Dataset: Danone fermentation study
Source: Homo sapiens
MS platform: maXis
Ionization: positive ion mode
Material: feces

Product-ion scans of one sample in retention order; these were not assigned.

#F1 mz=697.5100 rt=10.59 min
m/z 267.1797; height 100 / m/z 117.0909; height 87 / m/z 467.3122; height 83 / m/z 438.2932; height 80 /
m/z 99.0800; height 77 / m/z 87.0437; height 72 / m/z 247.8324; height 71 / m/z 505.3295; height 67 /
m/z 563.3726; height 62 / m/z 695.2291; height 60

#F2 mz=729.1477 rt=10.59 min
m/z 685.4365; height 100 / m/z 706.8199; height 57 / m/z 706.4870; height 55 / m/z 686.4393; height 50 /
m/z 706.1474; height 43 / m/z 727.4775; height 34 / m/z 707.1603; height 21 / m/z 725.4944; height 20 /
m/z 687.4473; height 17 / m/z 707.4868; height 14

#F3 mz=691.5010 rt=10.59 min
m/z 689.4471; height 100 / m/z 688.1423; height 74 / m/z 117.0918; height 68 / m/z 687.7996; height 68 /
m/z 687.4592; height 36 / m/z 233.1755; height 31 / m/z 688.4963; height 31 / m/z 99.0805; height 31 /
m/z 621.4178; height 30 / m/z 293.2031; height 28

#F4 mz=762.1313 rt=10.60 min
m/z 101.0703; height 100 / m/z 706.1546; height 22 / m/z 706.8249; height 17 / m/z 706.4824; height 11 /
m/z 758.5183; height 8 / m/z 707.1553; height 8 / m/z 559.5150; height 6 / m/z 760.5525; height 6 /
m/z 707.4768; height 5 / m/z 365.1463; height 4

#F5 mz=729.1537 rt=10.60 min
m/z 685.4358; height 100 / m/z 706.4871; height 92 / m/z 706.1517; height 88 / m/z 706.8191; height 74 /
m/z 686.4376; height 63 / m/z 727.4751; height 34 / m/z 707.1572; height 30 / m/z 725.4891; height 24 /
m/z 725.8283; height 20 / m/z 705.8061; height 13

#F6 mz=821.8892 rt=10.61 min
m/z 821.8892; height 100 / m/z 820.2300; height 51 / m/z 819.8871; height 16 / m/z 803.8719; height 11 /
m/z 786.5480; height 11 / m/z 803.5553; height 10 / m/z 806.5491; height 9 / m/z 818.0533; height 9 /
m/z 87.0443; height 9 / m/z 803.2228; height 8

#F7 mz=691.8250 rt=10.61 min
m/z 689.4548; height 100 / m/z 157.1227; height 81 / m/z 108.0841; height 73 / m/z 447.2874; height 71 /
m/z 117.0880; height 61 / m/z 621.4240; height 55 / m/z 253.8522; height 49 / m/z 195.8007; height 48 /
m/z 466.6543; height 45 / m/z 244.9410; height 44

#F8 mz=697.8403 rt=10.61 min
m/z 267.1756; height 100 / m/z 380.2462; height 79 / m/z 447.2893; height 78 / m/z 117.0903; height 76 /
m/z 247.8292; height 62 / m/z 496.8312; height 62 / m/z 175.1312; height 59 / m/z 157.1055; height 58 /
m/z 438.2889; height 58 / m/z 496.3322; height 57

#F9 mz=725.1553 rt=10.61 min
m/z 685.4383; height 100 / m/z 706.4901; height 76 / m/z 706.8162; height 56 / m/z 706.1478; height 55 /
m/z 686.4413; height 41 / m/z 725.1543; height 30 / m/z 687.4399; height 22 / m/z 707.1556; height 17 /
m/z 365.1369; height 16 / m/z 87.0424; height 10

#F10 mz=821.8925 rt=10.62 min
m/z 821.8828; height 100 / m/z 820.2322; height 35 / m/z 803.2198; height 22 / m/z 819.9014; height 17 /
m/z 803.9000; height 14 / m/z 803.5651; height 12 / m/z 819.5714; height 9 / m/z 685.4323; height 9 /
m/z 87.0427; height 9 / m/z 414.7584; height 8

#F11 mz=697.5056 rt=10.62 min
m/z 247.8308; height 100 / m/z 215.1449; height 85 / m/z 447.2901; height 81 / m/z 505.3358; height 81 /
m/z 117.0903; height 74 / m/z 186.1236; height 71 / m/z 438.2926; height 66 / m/z 325.2190; height 59 /
m/z 559.5170; height 59 / m/z 438.7914; height 55

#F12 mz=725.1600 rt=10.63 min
m/z 725.1624; height 100 / m/z 685.4374; height 99 / m/z 706.4903; height 91 / m/z 706.1504; height 82 /
m/z 686.4419; height 59 / m/z 706.8207; height 53 / m/z 723.5010; height 25 / m/z 707.1538; height 21 /
m/z 87.0442; height 15 / m/z 722.5011; height 10

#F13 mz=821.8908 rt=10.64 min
m/z 821.8868; height 100 / m/z 819.8949; height 24 / m/z 820.2440; height 22 / m/z 803.2266; height 18 /
m/z 87.0451; height 13 / m/z 818.5872; height 12 / m/z 803.5563; height 11 / m/z 803.8964; height 9 /
m/z 806.8739; height 8 / m/z 802.8689; height 8

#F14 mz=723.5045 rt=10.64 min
m/z 685.4374; height 100 / m/z 706.1566; height 27 / m/z 686.4431; height 25 / m/z 706.4865; height 19 /
m/z 721.4910; height 18 / m/z 723.5084; height 13 / m/z 718.8582; height 10 / m/z 720.4781; height 9 /
m/z 687.4480; height 8 / m/z 721.9959; height 8

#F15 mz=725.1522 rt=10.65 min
m/z 725.1517; height 100 / m/z 685.4402; height 77 / m/z 706.4863; height 53 / m/z 706.1509; height 49 /
m/z 706.8168; height 36 / m/z 686.4427; height 32 / m/z 723.5101; height 18 / m/z 707.1526; height 13 /
m/z 87.0433; height 10 / m/z 707.4953; height 10

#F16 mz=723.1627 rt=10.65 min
m/z 685.4366; height 100 / m/z 721.4962; height 36 / m/z 686.4424; height 32 / m/z 719.9933; height 17 /
m/z 706.4783; height 16 / m/z 720.4978; height 15 / m/z 101.0942; height 12 / m/z 723.1663; height 12 /
m/z 706.1635; height 12 / m/z 719.4714; height 12

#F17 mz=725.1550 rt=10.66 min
m/z 725.1568; height 100 / m/z 685.4332; height 64 / m/z 706.4847; height 40 / m/z 706.8203; height 38 /
m/z 706.1475; height 35 / m/z 686.4410; height 26 / m/z 723.1598; height 12 / m/z 707.1603; height 11 /
m/z 723.4947; height 11 / m/z 117.0921; height 8

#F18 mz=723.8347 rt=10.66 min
m/z 685.4354; height 100 / m/z 686.4349; height 41 / m/z 723.8253; height 31 / m/z 706.4787; height 29 /
m/z 87.0426; height 25 / m/z 706.1631; height 25 / m/z 721.5222; height 23 / m/z 706.8079; height 20 /
m/z 383.2640; height 13 / m/z 721.4663; height 12

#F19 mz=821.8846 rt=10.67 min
m/z 821.8902; height 100 / m/z 819.9018; height 24 / m/z 820.2285; height 22 / m/z 87.0430; height 16 /
m/z 803.2130; height 15 / m/z 802.8878; height 13 / m/z 818.5787; height 12 / m/z 200.1189; height 9 /
m/z 337.1064; height 9 / m/z 806.9017; height 9

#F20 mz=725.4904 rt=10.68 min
m/z 725.4910; height 100 / m/z 685.4363; height 63 / m/z 706.1493; height 38 / m/z 706.8180; height 33 /
m/z 706.4870; height 29 / m/z 686.4467; height 25 / m/z 723.5018; height 18 / m/z 723.8414; height 17 /
m/z 723.1536; height 15 / m/z 87.0436; height 13

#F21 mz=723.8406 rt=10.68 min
m/z 685.4309; height 100 / m/z 686.4395; height 41 / m/z 723.8308; height 39 / m/z 706.1513; height 25 /
m/z 706.4923; height 25 / m/z 87.0427; height 23 / m/z 721.4841; height 18 / m/z 186.1229; height 17 /
m/z 706.8128; height 17 / m/z 81.0315; height 13

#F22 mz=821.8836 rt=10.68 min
m/z 821.8892; height 100 / m/z 819.9060; height 38 / m/z 818.5889; height 20 / m/z 820.2285; height 18 /
m/z 706.4819; height 14 / m/z 87.0447; height 14 / m/z 81.0286; height 12 / m/z 685.4377; height 10 /
m/z 819.2413; height 10 / m/z 417.2554; height 10

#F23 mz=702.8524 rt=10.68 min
m/z 117.0916; height 100 / m/z 679.4623; height 87 / m/z 365.1354; height 86 / m/z 267.1765; height 82 /
m/z 447.2954; height 77 / m/z 699.4786; height 69 / m/z 496.3299; height 66 / m/z 99.0802; height 65 /
m/z 380.2459; height 62 / m/z 438.2879; height 62

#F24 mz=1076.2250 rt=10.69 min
m/z 1076.2288; height 100 / m/z 1073.7507; height 17 / m/z 1073.2727; height 16 / m/z 1048.2365; height 12 /
m/z 1074.2561; height 12 / m/z 1047.7190; height 11 / m/z 87.0431; height 11 / m/z 1049.2327; height 7 /
m/z 1053.2306; height 7 / m/z 1072.5557; height 5

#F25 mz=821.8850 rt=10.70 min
m/z 821.8828; height 100 / m/z 819.8938; height 54 / m/z 820.2227; height 47 / m/z 87.0426; height 37 /
m/z 802.8629; height 21 / m/z 417.2390; height 20 / m/z 706.1486; height 17 / m/z 803.5534; height 17 /
m/z 818.5728; height 16 / m/z 640.9263; height 14

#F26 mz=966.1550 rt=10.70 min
m/z 966.1617; height 100 / m/z 963.6929; height 14 / m/z 964.1908; height 14 / m/z 942.6569; height 14 /
m/z 87.0431; height 13 / m/z 309.1188; height 10 / m/z 943.1418; height 10 / m/z 943.6598; height 10 /
m/z 962.1475; height 9 / m/z 393.1789; height 8

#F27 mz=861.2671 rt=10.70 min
m/z 861.2578; height 100 / m/z 859.6069; height 25 / m/z 858.5750; height 14 / m/z 612.3842; height 14 /
m/z 331.2201; height 11 / m/z 859.2586; height 11 / m/z 803.2036; height 9 / m/z 858.7076; height 9 /
m/z 858.9568; height 9 / m/z 619.3916; height 8

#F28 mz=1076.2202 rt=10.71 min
m/z 1076.2225; height 100 / m/z 1073.7451; height 13 / m/z 1073.2505; height 13 / m/z 1074.2490; height 11 /
m/z 1048.2177; height 9 / m/z 1074.7087; height 8 / m/z 1053.2235; height 6 / m/z 1048.7343; height 6 /
m/z 87.0409; height 5 / m/z 1073.0735; height 5

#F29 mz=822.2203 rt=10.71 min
m/z 822.2169; height 100 / m/z 820.2349; height 55 / m/z 820.5646; height 39 / m/z 819.8929; height 36 /
m/z 819.6065; height 17 / m/z 803.2335; height 13 / m/z 818.5668; height 12 / m/z 803.5483; height 12 /
m/z 802.8834; height 10 / m/z 803.1646; height 9

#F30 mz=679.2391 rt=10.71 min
m/z 365.1336; height 100 / m/z 337.1023; height 50 / m/z 366.1390; height 21 / m/z 677.4064; height 20 /
m/z 338.1090; height 10 / m/z 551.3304; height 4

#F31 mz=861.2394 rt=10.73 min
m/z 859.6009; height 100 / m/z 859.2797; height 55 / m/z 858.5744; height 38 / m/z 409.2643; height 29 /
m/z 859.5132; height 26 / m/z 583.3848; height 26 / m/z 857.5582; height 26 / m/z 117.0914; height 25 /
m/z 706.4776; height 24 / m/z 554.3700; height 20

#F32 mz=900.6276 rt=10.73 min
m/z 900.6321; height 100 / m/z 898.2974; height 46 / m/z 898.6203; height 22 / m/z 899.1157; height 19 /
m/z 706.1536; height 19 / m/z 898.9651; height 18 / m/z 898.9199; height 18 / m/z 117.0912; height 18 /
m/z 559.5076; height 17 / m/z 641.4244; height 17

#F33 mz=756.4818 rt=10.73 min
m/z 753.2751; height 100 / m/z 445.2353; height 98 / m/z 754.5046; height 57 / m/z 734.1634; height 47 /
m/z 337.1052; height 44 / m/z 87.0425; height 43 / m/z 754.2062; height 40 / m/z 725.1471; height 39 /
m/z 229.1360; height 37 / m/z 583.4870; height 35

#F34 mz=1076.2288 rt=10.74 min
m/z 1076.2245; height 100 / m/z 1073.2417; height 35 / m/z 1074.2572; height 21 / m/z 1073.7452; height 21 /
m/z 87.0437; height 8 / m/z 1048.2229; height 6 / m/z 1047.7327; height 3 / m/z 1052.7285; height 3 /
m/z 993.0544; height 3 / m/z 1053.2291; height 3

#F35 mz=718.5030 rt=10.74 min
m/z 715.8119; height 100 / m/z 715.4717; height 72 / m/z 716.1422; height 43 / m/z 87.0423; height 35 /
m/z 81.0286; height 28 / m/z 117.0874; height 28 / m/z 716.8187; height 28 / m/z 445.2817; height 21 /
m/z 186.1207; height 20 / m/z 99.0803; height 19

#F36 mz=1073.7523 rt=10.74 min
m/z 1073.7505; height 100 / m/z 87.0434; height 57 / m/z 1052.7100; height 44 / m/z 1069.6901; height 34 /
m/z 175.1275; height 31 / m/z 200.1193; height 28 / m/z 311.2238; height 23 / m/z 1070.7480; height 21 /
m/z 1071.2137; height 21 / m/z 707.4589; height 21

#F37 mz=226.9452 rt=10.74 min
m/z 90.9766; height 100 / m/z 158.9628; height 25 / m/z 117.9812; height 14 / m/z 127.9731; height 6 /
m/z 186.9775; height 5 / m/z 116.9728; height 5 / m/z 184.9822; height 5

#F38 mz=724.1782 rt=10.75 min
m/z 685.4366; height 100 / m/z 686.4332; height 82 / m/z 724.1717; height 54 / m/z 87.0430; height 40 /
m/z 203.1270; height 28 / m/z 117.0885; height 28 / m/z 721.5139; height 27 / m/z 706.1503; height 24 /
m/z 99.0777; height 22 / m/z 467.3113; height 22

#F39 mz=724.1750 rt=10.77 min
m/z 685.4349; height 100 / m/z 87.0429; height 76 / m/z 724.1710; height 65 / m/z 721.5103; height 42 /
m/z 706.1450; height 40 / m/z 117.0888; height 31 / m/z 686.4343; height 30 / m/z 175.1314; height 23 /
m/z 721.8426; height 22 / m/z 467.3008; height 16

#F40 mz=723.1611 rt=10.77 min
m/z 723.1641; height 100 / m/z 87.0428; height 79 / m/z 685.4347; height 78 / m/z 117.0897; height 44 /
m/z 686.4364; height 44 / m/z 721.4920; height 41 / m/z 99.0781; height 28 / m/z 720.4815; height 28 /
m/z 505.3345; height 27 / m/z 229.1427; height 26

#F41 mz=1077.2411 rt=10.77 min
m/z 1077.2430; height 100 / m/z 1075.7299; height 77 / m/z 1073.2567; height 15 / m/z 1074.2659; height 13 /
m/z 1073.7581; height 12 / m/z 1074.7629; height 10 / m/z 81.0308; height 7 / m/z 1048.2233; height 7 /
m/z 1052.7107; height 7 / m/z 87.0434; height 6

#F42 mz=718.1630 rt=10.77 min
m/z 715.8149; height 100 / m/z 87.0426; height 80 / m/z 715.4672; height 69 / m/z 716.1512; height 46 /
m/z 99.0782; height 45 / m/z 447.2840; height 37 / m/z 287.1878; height 30 / m/z 203.1264; height 29 /
m/z 175.1326; height 28 / m/z 233.1674; height 28

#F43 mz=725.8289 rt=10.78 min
m/z 725.8287; height 100 / m/z 685.4310; height 17 / m/z 724.1755; height 13 / m/z 723.4941; height 11 /
m/z 723.8434; height 11 / m/z 723.1663; height 9 / m/z 686.4403; height 6 / m/z 87.0432; height 6 /
m/z 186.1229; height 4 / m/z 706.1522; height 4

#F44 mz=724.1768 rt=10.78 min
m/z 685.4332; height 100 / m/z 87.0438; height 75 / m/z 724.1705; height 44 / m/z 117.0904; height 43 /
m/z 686.4311; height 34 / m/z 721.5145; height 27 / m/z 621.4179; height 22 / m/z 115.0746; height 21 /
m/z 496.3264; height 20 / m/z 81.0303; height 19

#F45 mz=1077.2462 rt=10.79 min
m/z 1077.2465; height 100 / m/z 1075.7284; height 72 / m/z 1073.7437; height 16 / m/z 1073.2450; height 14 /
m/z 1074.7682; height 13 / m/z 1074.2604; height 13 / m/z 1075.2705; height 8 / m/z 87.0404; height 5 /
m/z 1047.7362; height 4 / m/z 679.4748; height 4

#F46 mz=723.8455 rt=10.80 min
m/z 685.4374; height 100 / m/z 686.4449; height 55 / m/z 117.0901; height 46 / m/z 87.0439; height 42 /
m/z 447.2957; height 41 / m/z 554.3788; height 37 / m/z 233.1757; height 34 / m/z 505.3380; height 31 /
m/z 429.2854; height 29 / m/z 331.2176; height 29

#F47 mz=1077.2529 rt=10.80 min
m/z 1077.2417; height 100 / m/z 1075.7288; height 92 / m/z 1073.2439; height 22 / m/z 1073.7430; height 11 /
m/z 1074.2731; height 10 / m/z 1074.7601; height 9 / m/z 1075.2816; height 7 / m/z 1075.6274; height 6 /
m/z 1047.7308; height 6 / m/z 1074.2134; height 5

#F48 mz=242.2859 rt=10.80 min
m/z 242.2836; height 100 / m/z 85.1018; height 7 / m/z 200.9899; height 5 / m/z 139.0390; height 4 /
m/z 86.1064; height 4 / m/z 99.1163; height 4

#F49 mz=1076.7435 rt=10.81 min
m/z 1076.7433; height 100 / m/z 1074.7679; height 15 / m/z 1074.2672; height 14 / m/z 1073.2561; height 13 /
m/z 1073.7383; height 12 / m/z 1053.2312; height 6 / m/z 1052.7247; height 6 / m/z 341.1936; height 5 /
m/z 87.0427; height 4 / m/z 795.5461; height 4

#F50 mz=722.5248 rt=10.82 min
m/z 685.4322; height 100 / m/z 117.0903; height 57 / m/z 175.1320; height 47 / m/z 563.3717; height 43 /
m/z 447.2981; height 40 / m/z 325.2203; height 38 / m/z 679.4567; height 35 / m/z 99.0815; height 35 /
m/z 331.2065; height 34 / m/z 81.0299; height 33

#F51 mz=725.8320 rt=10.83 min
m/z 725.8310; height 100 / m/z 724.1785; height 13 / m/z 723.8456; height 9 / m/z 685.4370; height 6 /
m/z 117.0902; height 5 / m/z 723.5038; height 4 / m/z 233.1745; height 4 / m/z 175.1310; height 4 /
m/z 686.4391; height 3 / m/z 87.0445; height 3

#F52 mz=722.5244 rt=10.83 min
m/z 117.0905; height 100 / m/z 685.4410; height 69 / m/z 447.2890; height 68 / m/z 679.4543; height 61 /
m/z 505.3345; height 56 / m/z 305.8711; height 51 / m/z 331.2105; height 47 / m/z 99.0797; height 44 /
m/z 467.3082; height 42 / m/z 409.2654; height 42

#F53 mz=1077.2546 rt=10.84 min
m/z 1077.2494; height 100 / m/z 1075.7347; height 27 / m/z 1074.2733; height 13 / m/z 1074.7737; height 12 /
m/z 1075.2736; height 9 / m/z 1073.2656; height 7 / m/z 1073.7532; height 5 / m/z 563.3773; height 3 /
m/z 1075.5143; height 3 / m/z 99.0830; height 3

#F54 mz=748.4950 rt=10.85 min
m/z 725.4961; height 100 / m/z 726.1688; height 89 / m/z 725.8284; height 77 / m/z 745.1648; height 26 /
m/z 745.5181; height 16 / m/z 726.5096; height 15 / m/z 744.4976; height 13 / m/z 365.1344; height 13 /
m/z 726.8448; height 12 / m/z 337.1070; height 11

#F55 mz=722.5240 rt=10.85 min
m/z 685.4324; height 100 / m/z 679.4611; height 92 / m/z 117.0908; height 89 / m/z 87.0430; height 87 /
m/z 467.3077; height 84 / m/z 389.2490; height 81 / m/z 496.3349; height 64 / m/z 233.1772; height 63 /
m/z 563.3706; height 58 / m/z 302.2062; height 57

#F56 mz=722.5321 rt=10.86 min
m/z 117.0923; height 100 / m/z 679.4595; height 93 / m/z 685.4351; height 91 / m/z 525.3493; height 80 /
m/z 447.2932; height 77 / m/z 621.4199; height 75 / m/z 467.3079; height 73 / m/z 505.3327; height 66 /
m/z 186.1252; height 65 / m/z 87.0437; height 65

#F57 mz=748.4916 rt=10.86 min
m/z 725.5002; height 100 / m/z 725.8350; height 77 / m/z 726.1628; height 41 / m/z 726.4999; height 35 /
m/z 748.4975; height 33 / m/z 726.8382; height 20 / m/z 745.5003; height 19 / m/z 744.8199; height 15 /
m/z 745.1677; height 15 / m/z 746.8378; height 10

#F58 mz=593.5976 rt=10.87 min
m/z 310.3135; height 100 / m/z 593.6014; height 65 / m/z 311.3139; height 39 / m/z 309.3222; height 23 /
m/z 327.3358; height 20 / m/z 590.4055; height 16 / m/z 328.3468; height 15 / m/z 365.1317; height 8 /
m/z 575.6123; height 6 / m/z 337.1006; height 5

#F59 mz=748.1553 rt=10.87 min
m/z 725.4999; height 100 / m/z 725.8331; height 80 / m/z 726.1629; height 46 / m/z 726.5068; height 39 /
m/z 744.4975; height 26 / m/z 744.8154; height 23 / m/z 726.8483; height 22 / m/z 745.1853; height 20 /
m/z 365.1354; height 16 / m/z 745.5088; height 16

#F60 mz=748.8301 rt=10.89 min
m/z 725.8322; height 100 / m/z 726.1708; height 86 / m/z 725.4996; height 85 / m/z 726.4945; height 31 /
m/z 724.8151; height 25 / m/z 726.8274; height 15 / m/z 745.1815; height 14 / m/z 87.0435; height 13 /
m/z 744.8262; height 13 / m/z 745.8420; height 12
